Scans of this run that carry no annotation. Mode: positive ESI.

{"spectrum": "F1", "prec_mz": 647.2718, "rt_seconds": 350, "peakList": {"199.0237": 7.3,"299.1362": 42.1,"327.1340": 9.3,"337.2302": 8.8,"441.1636": 9.6,"471.3375": 11.3,"473.3256": 11.1,"482.2787": 7.1,"536.2281": 7.4,"554.1813": 7.1,"554.2452": 100.0,"555.2462": 27.7,"645.4070": 7.8,"647.2753": 10.4}}

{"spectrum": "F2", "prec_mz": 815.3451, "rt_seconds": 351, "peakList": {"123.1211": 3.5,"150.0614": 3.6,"191.1027": 7.4,"249.0056": 3.4,"261.1641": 3.5,"299.1403": 5.9,"374.2747": 3.9,"429.3002": 3.4,"463.2787": 100.0,"464.2818": 39.1,"465.2787": 5.3,"639.3111": 39.9,"640.3185": 20.7,"815.3472": 9.4}}

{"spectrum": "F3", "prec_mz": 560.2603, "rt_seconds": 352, "peakList": {"148.0054": 17.6,"199.1521": 9.0,"242.0095": 10.4,"290.9932": 7.2,"337.2452": 14.7,"355.0797": 7.2,"387.1822": 7.8,"411.1579": 9.2,"504.1956": 8.5,"522.2553": 7.7,"539.2410": 12.0,"544.2991": 10.3,"558.2415": 9.8,"560.2598": 100.0}}

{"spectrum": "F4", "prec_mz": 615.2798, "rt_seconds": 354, "peakList": {"148.0059": 6.9,"299.1400": 5.8,"300.1253": 5.7,"313.1530": 100.0,"314.1590": 13.4,"337.2581": 5.9,"395.2143": 6.5,"462.2715": 7.2,"463.2689": 7.0,"502.2635": 6.3,"536.2238": 6.8,"538.2590": 7.6,"554.2432": 12.2,"572.2130": 5.6}}

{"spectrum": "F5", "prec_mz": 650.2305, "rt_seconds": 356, "peakList": {"147.1129": 6.2,"213.9811": 5.7,"247.0889": 6.6,"269.1844": 5.5,"313.1386": 6.0,"319.2344": 6.1,"533.1958": 5.6,"536.2282": 15.2,"554.1874": 7.2,"554.2437": 100.0,"555.2442": 25.6,"556.2454": 10.9,"572.2607": 12.2,"595.2407": 5.7}}

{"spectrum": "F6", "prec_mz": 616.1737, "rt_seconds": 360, "peakList": {"148.0065": 24.2,"175.0793": 8.4,"338.2539": 11.7,"395.2646": 10.6,"437.1973": 12.5,"462.2659": 18.6,"484.2509": 11.2,"520.2672": 17.8,"538.1941": 8.4,"554.2432": 12.9,"557.1605": 23.3,"558.1627": 18.7,"614.1863": 9.5,"616.1765": 100.0}}

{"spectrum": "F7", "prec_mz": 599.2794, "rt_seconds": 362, "peakList": {"126.0283": 8.3,"151.0744": 8.2,"162.0574": 7.6,"173.1348": 6.4,"199.0188": 9.6,"208.0630": 10.3,"273.1812": 7.5,"337.2529": 10.8,"423.2512": 100.0,"424.2519": 43.1,"462.2598": 15.7,"463.2794": 7.9,"554.2512": 5.9,"599.2877": 8.8}}

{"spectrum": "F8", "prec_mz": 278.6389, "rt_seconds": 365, "peakList": {"91.0588": 13.7,"104.1111": 35.4,"112.9935": 9.2,"125.0033": 24.4,"131.0047": 14.6,"149.0128": 18.1,"154.9435": 9.3,"172.9536": 10.3,"184.0757": 100.0,"190.9627": 20.6,"198.9645": 17.1,"216.9797": 36.0,"228.9808": 16.8,"246.9921": 9.5}}

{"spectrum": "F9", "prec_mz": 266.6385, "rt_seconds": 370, "peakList": {"104.1115": 31.1,"112.9947": 14.2,"125.0021": 19.7,"131.0033": 10.4,"136.9342": 20.5,"149.0152": 11.2,"172.9529": 17.0,"184.0738": 100.0,"190.9621": 28.5,"192.9584": 9.4,"198.9696": 20.3,"210.9700": 12.3,"216.9771": 30.7,"228.9790": 31.5}}

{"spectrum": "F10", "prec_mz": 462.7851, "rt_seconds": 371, "peakList": {"104.1123": 37.5,"105.1148": 12.8,"109.1051": 10.6,"165.0913": 12.2,"184.0751": 100.0,"276.1517": 16.0,"311.1879": 10.2,"357.2797": 13.7,"370.8907": 11.5,"413.2390": 12.6,"431.2446": 24.4,"449.2615": 53.8,"450.2572": 13.1,"462.7857": 11.3}}

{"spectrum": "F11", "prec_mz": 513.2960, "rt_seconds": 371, "peakList": {"104.1119": 37.9,"123.0583": 2.2,"146.9850": 4.0,"199.0235": 2.3,"311.2542": 5.5,"319.2430": 3.3,"337.2583": 3.5,"357.2779": 4.5,"415.2775": 9.3,"416.2854": 3.1,"457.2312": 100.0,"458.2418": 3.9,"462.2617": 6.8,"476.3085": 4.1}}

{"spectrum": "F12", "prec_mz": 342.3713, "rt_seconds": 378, "peakList": {"91.0637": 3.1,"104.1087": 3.4,"152.9218": 3.1,"161.0602": 3.7,"184.2058": 11.2,"186.2251": 25.4,"186.9214": 3.2,"187.2265": 5.3,"201.2015": 3.8,"202.2176": 26.5,"205.0032": 3.5,"259.0814": 3.9,"273.0591": 3.3,"342.3714": 100.0}}

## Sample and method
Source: Mus musculus
Mass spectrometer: maXis 4G
Material: ileum
Extract: methanol-water (7:3)
Treatment: PLT bile acid gavage
Study: Bile acids gavage experiment
